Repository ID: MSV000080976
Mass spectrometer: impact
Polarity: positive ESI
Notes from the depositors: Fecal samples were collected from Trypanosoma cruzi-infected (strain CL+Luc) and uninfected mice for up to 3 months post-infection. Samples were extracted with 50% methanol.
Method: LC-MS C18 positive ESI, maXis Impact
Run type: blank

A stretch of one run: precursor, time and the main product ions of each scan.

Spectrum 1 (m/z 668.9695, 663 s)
{87.0517 / 11; 115.0851 / 8; 117.0970 / 7; 157.1268 / 9; 158.9705 / 26; 226.9559 / 43; 351.2312 / 10; 380.2516 / 8; 409.2759 / 7; 417.2653 / 9; 424.2748 / 7; 438.2952 / 7; 438.8048 / 7; 505.3406 / 8; 525.3510 / 10; 591.3942 / 9; 603.4167 / 7; 621.4263 / 7; 665.9634 / 54; 666.2114 / 100; 666.3773 / 7; 666.4631 / 47; 666.7083 / 60; 666.7738 / 27; 666.9610 / 37; 667.1094 / 32; 667.2099 / 20; 667.4494 / 33}

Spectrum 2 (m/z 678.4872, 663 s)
{117.0970 / 36; 313.2048 / 16; 371.2444 / 18; 380.2505 / 17; 381.2403 / 19; 409.2664 / 16; 424.7834 / 19; 431.2841 / 25; 438.2914 / 18; 439.2892 / 17; 447.2960 / 17; 467.3150 / 30; 496.3357 / 32; 496.8421 / 18; 497.3326 / 16; 505.3449 / 21; 525.3525 / 19; 526.3585 / 20; 547.3622 / 19; 554.3734 / 23; 554.8774 / 16; 607.4047 / 16; 612.4141 / 18; 612.9185 / 16; 675.4531 / 48; 675.9565 / 31; 676.4561 / 23; 676.9671 / 100}

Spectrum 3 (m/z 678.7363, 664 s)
{87.0521 / 14; 117.0969 / 33; 216.9305 / 12; 233.1840 / 13; 380.2511 / 20; 389.2549 / 15; 402.2641 / 14; 409.2658 / 20; 438.2932 / 25; 447.2884 / 12; 467.3045 / 25; 475.3154 / 13; 496.3227 / 13; 496.8385 / 12; 518.3423 / 13; 525.3535 / 26; 525.8545 / 17; 554.3785 / 21; 576.3902 / 16; 583.3957 / 21; 583.8969 / 12; 584.3831 / 17; 607.4055 / 14; 675.4460 / 32; 675.9531 / 28; 676.4596 / 19; 676.9613 / 81; 677.2135 / 100}

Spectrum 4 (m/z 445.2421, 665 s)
{80.9517 / 6; 90.9835 / 6; 158.9737 / 4; 172.0411 / 5; 175.0370 / 4; 176.0744 / 4; 184.8979 / 4; 341.1941 / 5; 399.2391 / 22; 400.2379 / 7; 443.3011 / 16; 443.3363 / 21; 445.2420 / 100}

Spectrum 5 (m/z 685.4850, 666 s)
{87.0511 / 74; 117.0963 / 61; 157.1272 / 30; 175.1419 / 37; 186.1285 / 37; 203.1325 / 29; 226.9551 / 26; 233.1792 / 25; 380.2431 / 22; 389.2555 / 24; 409.2677 / 20; 438.2898 / 36; 447.2820 / 21; 525.3539 / 39; 554.3679 / 25; 563.3803 / 21; 568.3694 / 21; 583.3967 / 32; 612.4114 / 24; 621.4170 / 26; 670.1957 / 35; 671.1276 / 24; 681.7019 / 29; 681.9644 / 100; 682.2219 / 61; 682.4714 / 29; 683.4521 / 32; 683.9689 / 24}

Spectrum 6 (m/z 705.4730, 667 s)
{87.0508 / 23; 157.1278 / 7; 158.9716 / 18; 175.1386 / 12; 203.1312 / 6; 226.9557 / 46; 233.1759 / 6; 409.2695 / 8; 429.2831 / 6; 438.2965 / 7; 467.3085 / 9; 496.3355 / 12; 525.3527 / 10; 554.3786 / 6; 583.3995 / 6; 612.9182 / 6; 687.1360 / 8; 690.1394 / 6; 690.4619 / 7; 691.9629 / 7; 692.2305 / 13; 692.4783 / 12; 702.7290 / 9; 702.9762 / 37; 703.2224 / 63; 703.4810 / 51; 703.7313 / 21; 705.4717 / 100}

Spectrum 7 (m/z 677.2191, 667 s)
{186.1305 / 18; 226.9554 / 14; 233.1794 / 14; 402.2617 / 21; 409.2713 / 24; 438.2863 / 28; 439.2809 / 13; 447.2994 / 13; 467.3050 / 18; 468.3112 / 18; 496.3348 / 26; 496.8296 / 12; 497.3247 / 12; 518.3420 / 15; 525.3553 / 18; 526.3428 / 20; 554.3701 / 18; 554.8814 / 12; 576.3817 / 19; 576.8998 / 13; 583.3940 / 15; 584.3860 / 17; 612.9213 / 13; 613.4134 / 13; 621.4189 / 20; 663.4554 / 16; 675.4435 / 15; 677.2209 / 100}

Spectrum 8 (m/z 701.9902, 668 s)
{87.0514 / 57; 90.9834 / 15; 99.0881 / 13; 117.0978 / 54; 157.1117 / 14; 158.9700 / 47; 175.1372 / 25; 200.1263 / 14; 203.1345 / 23; 226.9551 / 96; 233.1822 / 17; 313.1978 / 13; 362.9262 / 19; 409.2768 / 14; 417.2460 / 19; 446.2866 / 13; 453.2997 / 13; 496.3353 / 13; 525.3570 / 13; 533.3275 / 13; 681.9810 / 13; 698.4474 / 89; 698.9554 / 100; 699.0475 / 15; 699.2236 / 32; 699.4601 / 63; 699.7205 / 16; 699.9719 / 18}

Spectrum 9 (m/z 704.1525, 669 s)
{87.0516 / 50; 117.0987 / 28; 157.1193 / 14; 158.9691 / 23; 175.1373 / 19; 186.1293 / 18; 226.9561 / 100; 233.1760 / 14; 294.9448 / 13; 362.9264 / 20; 409.2650 / 17; 438.3002 / 16; 447.2907 / 16; 475.2924 / 14; 487.3226 / 13; 496.3236 / 14; 505.3388 / 20; 525.3480 / 13; 554.3713 / 14; 583.3975 / 16; 649.4106 / 13; 702.4817 / 15}

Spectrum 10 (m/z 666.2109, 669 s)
{87.0523 / 16; 90.9847 / 17; 117.0984 / 23; 158.9696 / 32; 175.1388 / 14; 226.9565 / 67; 351.2274 / 10; 380.2502 / 20; 402.2632 / 9; 409.2721 / 29; 438.2935 / 22; 438.7937 / 12; 447.2954 / 13; 467.3123 / 19; 496.3314 / 17; 496.8354 / 15; 505.3352 / 10; 525.3481 / 17; 525.8481 / 15; 533.3473 / 12; 554.3730 / 21; 554.8784 / 12; 563.3762 / 12; 583.3947 / 16; 613.4186 / 10; 621.4190 / 13; 641.9338 / 11; 666.2079 / 100}

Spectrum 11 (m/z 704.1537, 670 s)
{81.0388 / 16; 87.0517 / 52; 90.9841 / 11; 117.0980 / 24; 157.1122 / 9; 158.9699 / 18; 175.1393 / 23; 200.1261 / 10; 203.1321 / 24; 226.9559 / 100; 233.1783 / 16; 362.9327 / 13; 371.2410 / 9; 409.2708 / 11; 447.3033 / 14; 482.3280 / 11; 496.3387 / 15; 554.3739 / 13; 583.8937 / 9; 642.4429 / 10; 679.4716 / 11; 690.4654 / 13; 700.4774 / 9; 702.4798 / 17}

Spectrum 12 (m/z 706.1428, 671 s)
{87.0519 / 25; 99.0879 / 6; 117.0978 / 8; 158.9694 / 9; 175.1379 / 6; 200.1270 / 6; 203.1337 / 7; 226.9556 / 23; 261.1724 / 5; 389.2500 / 6; 417.2516 / 7; 423.2711 / 5; 475.2921 / 5; 496.3336 / 8; 525.3555 / 7; 690.1356 / 5; 691.9683 / 6; 692.2263 / 7; 692.4700 / 5; 702.4965 / 6; 702.7345 / 7; 702.9802 / 13; 703.2302 / 37; 703.4762 / 18; 703.7362 / 14; 703.9836 / 6; 704.4695 / 11; 706.1402 / 100}

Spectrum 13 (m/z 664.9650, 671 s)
{90.9836 / 39; 117.0942 / 34; 158.9685 / 65; 226.9561 / 100; 351.7255 / 27; 380.2519 / 27; 389.2481 / 29; 409.2695 / 66; 438.2936 / 56; 438.7941 / 54; 447.2951 / 44; 467.3074 / 61; 489.3253 / 25; 496.3274 / 42; 496.8320 / 46; 505.3326 / 26; 525.3550 / 50; 525.8661 / 32; 554.3712 / 80; 554.8765 / 52; 583.3851 / 41; 612.9152 / 27; 621.4208 / 47; 622.4299 / 29; 661.4514 / 33; 662.4478 / 27; 662.9503 / 27; 663.4450 / 46}

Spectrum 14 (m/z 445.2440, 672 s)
{90.9825 / 6; 158.9724 / 5; 176.0728 / 11; 262.8695 / 5; 341.1994 / 7; 399.2392 / 28; 400.2422 / 8; 443.3005 / 16; 443.3362 / 21; 445.2434 / 100}

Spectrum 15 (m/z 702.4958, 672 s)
{87.0521 / 100; 99.0862 / 16; 117.0975 / 26; 157.1297 / 14; 158.9705 / 28; 175.1371 / 17; 200.1272 / 33; 203.1308 / 15; 226.9563 / 83; 233.1793 / 16; 496.3275 / 15; 533.3356 / 13; 591.3648 / 14; 641.4620 / 13; 675.9486 / 13; 690.1349 / 15; 690.4726 / 23; 698.9560 / 36; 699.4608 / 45; 699.9815 / 16; 700.4628 / 15}

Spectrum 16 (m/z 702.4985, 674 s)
{87.0512 / 97; 117.0972 / 36; 158.9700 / 33; 175.1373 / 38; 203.1337 / 22; 226.9553 / 100; 233.1816 / 24; 341.1927 / 22; 359.2195 / 19; 362.9254 / 25; 417.2455 / 20; 429.2826 / 15; 447.2928 / 18; 467.3085 / 23; 487.3281 / 16; 496.3328 / 17; 505.3340 / 19; 525.3512 / 18; 626.4034 / 16; 690.4672 / 19; 698.9594 / 68; 699.4703 / 57; 699.9496 / 15; 699.9882 / 15}

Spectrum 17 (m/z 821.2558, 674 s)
{117.0971 / 100; 175.1383 / 81; 186.1298 / 41; 226.9568 / 47; 233.1806 / 40; 371.2448 / 60; 380.2527 / 51; 389.2502 / 36; 409.2708 / 68; 438.2900 / 83; 447.2927 / 82; 467.3089 / 100; 495.8344 / 37; 496.3401 / 69; 496.8306 / 44; 505.3375 / 68; 525.3467 / 52; 554.3688 / 93; 554.8788 / 55; 563.3779 / 51; 564.3815 / 40; 583.3923 / 51; 612.4202 / 89; 621.4149 / 54; 622.4141 / 40; 679.4550 / 42; 737.5027 / 92; 795.5420 / 69}

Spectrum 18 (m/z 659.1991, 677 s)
{87.0512 / 7; 90.9837 / 8; 158.9680 / 9; 175.1367 / 7; 226.9559 / 19; 351.2252 / 5; 380.2504 / 7; 389.2527 / 9; 409.9432 / 5; 429.2808 / 5; 438.2903 / 11; 447.2868 / 7; 467.3151 / 9; 468.3167 / 7; 496.3334 / 11; 525.3579 / 11; 525.8458 / 6; 547.3775 / 6; 554.3791 / 5; 569.3847 / 8; 583.3958 / 11; 598.3958 / 5; 612.4210 / 7; 621.4225 / 6; 641.4384 / 5; 656.4547 / 6; 657.1147 / 6; 659.2026 / 100}

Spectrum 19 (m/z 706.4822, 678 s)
{87.0496 / 7; 99.0846 / 6; 117.0967 / 16; 158.9682 / 8; 226.9567 / 19; 233.1786 / 6; 244.1716 / 10; 371.2406 / 6; 417.2670 / 6; 438.2895 / 6; 447.2918 / 8; 467.3113 / 6; 496.3339 / 7; 496.8320 / 5; 526.3525 / 6; 554.3695 / 7; 555.3680 / 6; 621.4157 / 6; 679.4668 / 7; 692.4794 / 8; 702.7301 / 8; 702.9797 / 16; 703.2234 / 13; 703.4686 / 14; 703.7316 / 8; 704.4718 / 11; 704.9742 / 12; 706.4807 / 100}

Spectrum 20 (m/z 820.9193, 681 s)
{99.0869 / 39; 117.0980 / 39; 175.1374 / 36; 186.1289 / 43; 215.1511 / 34; 371.2401 / 33; 380.2491 / 33; 389.2572 / 43; 409.2739 / 65; 438.2881 / 83; 439.2980 / 32; 447.2964 / 40; 467.3129 / 79; 467.8100 / 41; 496.3293 / 41; 496.8279 / 31; 497.3454 / 34; 525.3536 / 100; 525.8550 / 59; 554.3763 / 78; 554.8790 / 32; 563.3806 / 43; 583.3983 / 55; 621.4171 / 57; 670.4682 / 30; 679.4614 / 34; 737.4984 / 45; 795.5453 / 75}

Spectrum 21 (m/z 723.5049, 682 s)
{87.0514 / 100; 117.0973 / 53; 158.9715 / 26; 175.1392 / 45; 203.1328 / 25; 226.9560 / 42; 229.1552 / 21; 233.1818 / 19; 261.1781 / 23; 409.2740 / 20; 417.2423 / 21; 435.2811 / 17; 438.2909 / 26; 447.2979 / 28; 467.3153 / 29; 554.3788 / 19; 554.8827 / 20; 583.4035 / 21; 612.4197 / 26; 679.4592 / 17; 699.4774 / 21; 706.7257 / 26; 706.9848 / 21; 707.2331 / 29; 709.8301 / 23; 721.1635 / 18; 721.4932 / 44}

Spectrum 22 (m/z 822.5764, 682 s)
{117.0979 / 8; 157.1103 / 6; 175.1392 / 6; 186.1277 / 10; 389.2571 / 6; 409.2733 / 9; 438.2892 / 8; 438.7902 / 6; 447.3010 / 7; 467.3138 / 12; 467.8123 / 5; 496.3316 / 12; 496.8339 / 7; 505.3357 / 7; 525.3563 / 14; 525.8536 / 6; 554.3746 / 10; 554.8826 / 6; 563.3784 / 7; 583.3923 / 11; 612.4174 / 8; 641.4330 / 5; 642.4446 / 5; 670.4563 / 4; 679.4603 / 5; 737.5101 / 7; 795.5438 / 8; 822.5690 / 100}

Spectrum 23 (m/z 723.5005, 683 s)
{87.0507 / 100; 117.0977 / 30; 145.0921 / 32; 157.1089 / 15; 175.1387 / 16; 200.1259 / 24; 203.1318 / 24; 216.9249 / 23; 233.1795 / 27; 244.1690 / 17; 380.2465 / 19; 389.2452 / 23; 467.3161 / 29; 496.3374 / 21; 525.3500 / 16; 554.3779 / 17; 583.4006 / 17; 612.4077 / 20; 613.4190 / 16; 679.4537 / 16; 699.4794 / 19; 706.7338 / 33; 706.9821 / 43; 707.4653 / 20; 709.4766 / 24; 709.8174 / 15; 721.4955 / 25}

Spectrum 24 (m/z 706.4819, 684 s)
{87.0517 / 13; 117.0966 / 10; 158.9695 / 12; 175.1389 / 7; 186.1283 / 8; 226.9554 / 38; 380.2538 / 11; 405.2557 / 6; 409.2744 / 7; 467.3114 / 13; 496.3319 / 18; 496.8309 / 6; 505.3326 / 6; 525.3531 / 10; 554.3745 / 8; 555.3969 / 7; 583.3965 / 7; 583.9071 / 6; 612.4138 / 8; 641.4383 / 8; 679.4622 / 7; 692.4794 / 8; 702.9819 / 32; 703.2324 / 27; 703.4859 / 11; 704.4707 / 22; 704.9775 / 14; 706.4809 / 100}

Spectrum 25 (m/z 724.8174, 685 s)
{81.0361 / 4; 87.0520 / 28; 117.0963 / 4; 175.1369 / 5; 186.1288 / 4; 200.1260 / 11; 203.1319 / 11; 226.9573 / 10; 233.1784 / 5; 409.2716 / 5; 423.2642 / 4; 438.2921 / 6; 439.2936 / 4; 447.3032 / 5; 467.3166 / 5; 496.3311 / 5; 525.3533 / 6; 525.8536 / 6; 554.8708 / 5; 681.4465 / 4; 699.4810 / 4; 706.4855 / 7; 706.7275 / 14; 706.9906 / 11; 709.4912 / 4; 724.8185 / 100}

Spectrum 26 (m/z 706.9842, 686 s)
{87.0509 / 18; 99.0870 / 7; 115.0810 / 8; 117.0970 / 22; 186.1309 / 8; 215.1563 / 7; 226.9567 / 16; 233.1795 / 12; 322.2146 / 8; 380.2492 / 11; 409.2695 / 17; 409.7791 / 9; 438.7912 / 8; 467.3181 / 12; 496.3364 / 11; 518.3467 / 8; 519.3430 / 11; 525.3625 / 14; 554.3725 / 8; 583.3867 / 9; 612.4108 / 8; 641.4335 / 12; 695.4557 / 9; 703.4884 / 23; 704.4733 / 22; 704.9697 / 20; 705.4685 / 53; 706.9859 / 100}

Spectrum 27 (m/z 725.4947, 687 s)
{87.0515 / 39; 117.0968 / 12; 157.1271 / 6; 158.9701 / 6; 200.1268 / 8; 203.1343 / 6; 216.9260 / 7; 226.9547 / 15; 261.1763 / 9; 380.2511 / 7; 409.7786 / 6; 447.2949 / 6; 475.2934 / 6; 525.3570 / 10; 554.8760 / 6; 583.3920 / 8; 612.9174 / 7; 641.4437 / 6; 706.4704 / 7; 706.7356 / 16; 706.9799 / 8; 707.2357 / 8; 709.8106 / 7; 723.9940 / 13; 725.4904 / 100}

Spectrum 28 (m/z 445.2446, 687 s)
{175.0424 / 10; 176.0729 / 12; 341.1985 / 9; 399.2361 / 19; 400.2562 / 5; 443.3360 / 29; 445.2436 / 100}

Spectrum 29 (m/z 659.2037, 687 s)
{157.1299 / 5; 158.9702 / 5; 175.1411 / 7; 216.9292 / 9; 218.9244 / 7; 226.9556 / 9; 233.1769 / 5; 380.2498 / 8; 389.2506 / 6; 409.2708 / 11; 419.2657 / 5; 438.2943 / 10; 438.7964 / 6; 447.2981 / 9; 467.3149 / 7; 496.3325 / 11; 496.8316 / 6; 505.3342 / 6; 511.3404 / 8; 525.3503 / 11; 525.8599 / 6; 554.3760 / 6; 583.3940 / 10; 612.4171 / 6; 621.4205 / 9; 627.9381 / 4; 641.4466 / 4; 659.2021 / 100}

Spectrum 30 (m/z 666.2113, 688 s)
{90.9847 / 4; 158.9688 / 7; 175.1404 / 4; 226.9559 / 18; 351.2329 / 4; 380.2486 / 6; 388.2480 / 5; 389.2543 / 6; 409.2697 / 9; 438.2879 / 10; 438.7939 / 7; 447.2970 / 8; 467.3122 / 9; 467.8126 / 8; 496.3341 / 12; 505.3402 / 6; 525.3530 / 12; 525.8546 / 6; 526.3600 / 5; 554.3776 / 9; 554.8755 / 7; 583.3936 / 17; 583.8920 / 8; 612.4197 / 5; 621.4314 / 6; 641.4401 / 5; 641.9521 / 5; 666.2105 / 100}

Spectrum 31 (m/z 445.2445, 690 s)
{172.0435 / 5; 175.0382 / 9; 176.0710 / 21; 341.1984 / 6; 399.2396 / 28; 400.2416 / 8; 443.2666 / 6; 443.2975 / 15; 443.3319 / 13; 445.2439 / 100}

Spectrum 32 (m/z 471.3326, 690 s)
{135.0097 / 4; 471.3336 / 100}

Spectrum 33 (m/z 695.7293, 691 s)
{117.0964 / 11; 157.1268 / 7; 158.9703 / 15; 175.1380 / 7; 216.9244 / 9; 226.9569 / 39; 342.2181 / 9; 358.9550 / 10; 409.2751 / 7; 433.2788 / 7; 438.2911 / 18; 438.7966 / 9; 439.2758 / 9; 460.3150 / 7; 467.3116 / 13; 497.3253 / 8; 525.3597 / 9; 526.3494 / 11; 554.3718 / 10; 563.3880 / 7; 583.3961 / 10; 584.3869 / 9; 670.4578 / 7; 679.4540 / 11; 692.2302 / 12; 692.4835 / 11; 692.7294 / 13; 695.7275 / 100}

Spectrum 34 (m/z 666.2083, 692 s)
{117.0967 / 4; 158.9703 / 11; 175.1363 / 4; 226.9552 / 17; 351.7304 / 4; 380.7466 / 4; 389.2523 / 8; 409.2719 / 11; 429.2899 / 4; 438.2929 / 8; 447.2895 / 7; 467.3079 / 6; 467.8153 / 4; 496.3329 / 12; 496.8364 / 4; 505.3403 / 4; 525.3533 / 11; 525.8521 / 7; 554.3746 / 8; 583.3925 / 8; 583.9012 / 5; 612.4174 / 6; 612.9229 / 6; 621.4186 / 5; 641.4379 / 6; 641.9361 / 4; 642.4379 / 4; 666.2077 / 100}

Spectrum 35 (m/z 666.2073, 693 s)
{87.0520 / 4; 157.1078 / 4; 158.9700 / 8; 226.9556 / 24; 331.2154 / 4; 371.2390 / 5; 380.2469 / 6; 389.2526 / 7; 409.2715 / 7; 409.7735 / 5; 415.9427 / 4; 438.2938 / 10; 438.7930 / 4; 447.2925 / 5; 467.3095 / 5; 467.8068 / 5; 496.3300 / 14; 496.8361 / 8; 525.3537 / 10; 525.8576 / 7; 554.3711 / 9; 554.8757 / 6; 583.3937 / 8; 612.4146 / 6; 612.9116 / 5; 621.4188 / 6; 641.4332 / 4; 666.2075 / 100}

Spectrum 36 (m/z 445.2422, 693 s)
{158.9709 / 6; 175.0348 / 7; 176.0403 / 5; 176.0717 / 7; 378.0754 / 6; 399.2368 / 26; 400.2401 / 5; 443.3324 / 23; 445.2411 / 100}

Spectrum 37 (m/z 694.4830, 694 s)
{87.0506 / 31; 90.9821 / 17; 158.9692 / 57; 216.9270 / 37; 226.9558 / 100; 352.2162 / 29; 380.2510 / 20; 381.2407 / 30; 402.2601 / 18; 409.2760 / 25; 410.2653 / 24; 417.7712 / 21; 454.9704 / 18; 467.3075 / 26; 468.3064 / 19; 496.3299 / 20; 525.3573 / 17; 532.0351 / 26; 612.4111 / 20; 613.4080 / 18; 641.4362 / 21; 642.4250 / 25; 691.4647 / 98; 691.7254 / 52; 691.9693 / 30; 692.2178 / 36; 692.2831 / 22; 692.4659 / 70}

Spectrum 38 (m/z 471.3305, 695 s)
{336.0686 / 5; 336.9898 / 4; 471.3322 / 100}

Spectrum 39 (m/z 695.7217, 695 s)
{87.0526 / 8; 117.0993 / 7; 157.1291 / 5; 158.9688 / 10; 186.1298 / 5; 216.9243 / 8; 226.9557 / 28; 409.2683 / 5; 435.2939 / 4; 438.2880 / 9; 439.2796 / 6; 467.3121 / 9; 493.3347 / 5; 496.3368 / 7; 497.3330 / 6; 525.3662 / 9; 552.0424 / 5; 554.3815 / 6; 554.8848 / 5; 569.3798 / 7; 583.3925 / 6; 583.9037 / 5; 584.3795 / 6; 612.4039 / 5; 670.4465 / 5; 692.2226 / 8; 692.4693 / 7; 695.7264 / 100}

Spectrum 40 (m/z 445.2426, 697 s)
{158.9755 / 5; 175.0398 / 15; 399.2364 / 29; 443.3061 / 15; 443.3348 / 21; 445.2430 / 100}

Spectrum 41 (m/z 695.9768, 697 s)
{90.9829 / 6; 99.0892 / 6; 117.0975 / 7; 158.9703 / 7; 175.1385 / 5; 216.9279 / 12; 226.9551 / 21; 380.2457 / 9; 389.2544 / 6; 409.2688 / 7; 438.2833 / 8; 467.3117 / 10; 468.3021 / 5; 496.3318 / 8; 497.3257 / 9; 525.3494 / 10; 526.3448 / 9; 547.3632 / 5; 554.3739 / 9; 554.8696 / 5; 569.3757 / 5; 583.3959 / 8; 612.4169 / 9; 613.4034 / 6; 680.4719 / 6; 681.4512 / 7; 692.4632 / 5; 695.9762 / 100}

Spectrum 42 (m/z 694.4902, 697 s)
{87.0512 / 19; 90.9818 / 16; 108.0905 / 23; 158.9714 / 22; 175.1376 / 39; 216.9299 / 16; 226.9565 / 67; 233.1790 / 19; 352.9002 / 18; 354.0815 / 18; 371.2452 / 16; 389.2668 / 17; 438.2913 / 28; 447.2963 / 21; 497.3234 / 19; 525.8572 / 19; 554.3753 / 33; 554.8718 / 21; 583.3951 / 26; 583.8979 / 17; 584.3973 / 28; 641.4315 / 30; 691.4676 / 100; 691.7228 / 60; 691.9811 / 34; 692.2336 / 37; 692.4704 / 56; 692.7307 / 18}

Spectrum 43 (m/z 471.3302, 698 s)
{135.0084 / 4; 469.3144 / 5; 469.3480 / 4; 471.3319 / 100}

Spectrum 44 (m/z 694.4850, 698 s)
{117.0951 / 27; 158.9696 / 48; 175.1381 / 20; 177.1141 / 16; 216.9260 / 34; 226.9562 / 100; 380.2441 / 33; 409.2646 / 34; 431.2850 / 23; 438.2821 / 27; 447.3007 / 20; 467.3120 / 21; 518.3533 / 18; 525.3542 / 35; 554.3785 / 30; 555.3744 / 20; 576.3904 / 24; 584.3856 / 17; 612.4268 / 18; 641.4346 / 17; 642.4385 / 23; 670.4619 / 20; 670.9478 / 20; 691.4644 / 69; 691.7203 / 56; 691.9752 / 40; 692.2219 / 23; 692.4688 / 80}

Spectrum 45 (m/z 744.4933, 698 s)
{87.0502 / 19; 117.0965 / 4; 157.1257 / 4; 200.1258 / 6; 203.1324 / 5; 226.9585 / 3; 233.1817 / 4; 255.1570 / 4; 258.1737 / 4; 261.1731 / 6; 417.2452 / 5; 418.2519 / 3; 475.2834 / 3; 598.4184 / 3; 626.9043 / 3; 724.5034 / 4; 724.7432 / 4; 728.5026 / 3; 728.8259 / 4; 729.4968 / 4; 741.4885 / 4; 741.7159 / 3; 742.5219 / 4; 744.4957 / 100}

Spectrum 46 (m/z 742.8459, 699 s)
{81.0396 / 42; 87.0518 / 100; 117.0967 / 52; 186.1294 / 28; 197.1178 / 26; 200.1234 / 35; 203.1323 / 56; 215.1559 / 25; 226.9551 / 43; 233.1749 / 27; 261.1749 / 44; 359.2101 / 26; 510.3257 / 32; 649.4172 / 27; 706.7244 / 32; 707.4603 / 28; 724.2572 / 36; 724.5007 / 54; 739.0090 / 32; 739.2503 / 96; 739.4570 / 44; 739.5085 / 95; 739.7595 / 72; 739.8270 / 25; 740.0085 / 49; 740.1636 / 34; 740.5095 / 48; 740.8454 / 44}

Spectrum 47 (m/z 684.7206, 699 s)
{117.0955 / 9; 158.9684 / 7; 175.0384 / 6; 226.9559 / 9; 247.8397 / 7; 377.2562 / 5; 380.2470 / 5; 409.2714 / 6; 417.2708 / 5; 446.2846 / 5; 447.2996 / 5; 468.3239 / 5; 475.3080 / 6; 489.3194 / 6; 554.3634 / 7; 562.3701 / 7; 591.8956 / 5; 620.4122 / 5; 621.4182 / 6; 665.9669 / 6; 666.2089 / 9; 666.4639 / 14; 670.4623 / 5; 679.4590 / 6; 681.2169 / 10; 681.4628 / 10; 681.7131 / 12; 684.7163 / 100}

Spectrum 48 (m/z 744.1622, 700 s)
{81.0374 / 6; 87.0509 / 27; 117.0978 / 8; 175.1367 / 4; 200.1247 / 7; 203.1319 / 15; 226.9540 / 6; 229.1483 / 5; 233.1814 / 7; 261.1732 / 6; 313.1994 / 5; 341.2025 / 4; 475.2835 / 4; 518.3445 / 4; 533.3322 / 5; 650.4169 / 5; 706.4638 / 4; 724.4861 / 6; 725.4901 / 6; 726.1711 / 4; 729.1454 / 5; 729.4869 / 5; 737.4997 / 4; 740.5201 / 4; 741.5037 / 7; 742.4910 / 5; 744.1625 / 100}

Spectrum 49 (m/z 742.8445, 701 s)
{87.0512 / 100; 157.1272 / 26; 175.1355 / 21; 200.1251 / 27; 203.1316 / 44; 226.9556 / 25; 229.1469 / 24; 233.1744 / 30; 258.1688 / 21; 261.1747 / 39; 359.2029 / 23; 531.3644 / 20; 533.3358 / 29; 554.3705 / 21; 706.7300 / 27; 707.4359 / 24; 724.5081 / 24; 728.8361 / 33; 739.0091 / 58; 739.2536 / 76; 739.5106 / 98; 739.7635 / 41; 739.9866 / 32; 740.1674 / 28; 740.2569 / 44; 740.8574 / 22}

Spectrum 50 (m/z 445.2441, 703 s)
{90.9834 / 9; 158.9685 / 6; 175.0380 / 10; 176.0695 / 10; 183.0702 / 5; 341.1977 / 9; 399.2392 / 28; 400.2398 / 5; 443.3026 / 20; 443.3297 / 25; 445.2420 / 100}

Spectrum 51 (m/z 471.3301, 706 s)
{135.0092 / 5; 471.3304 / 100}
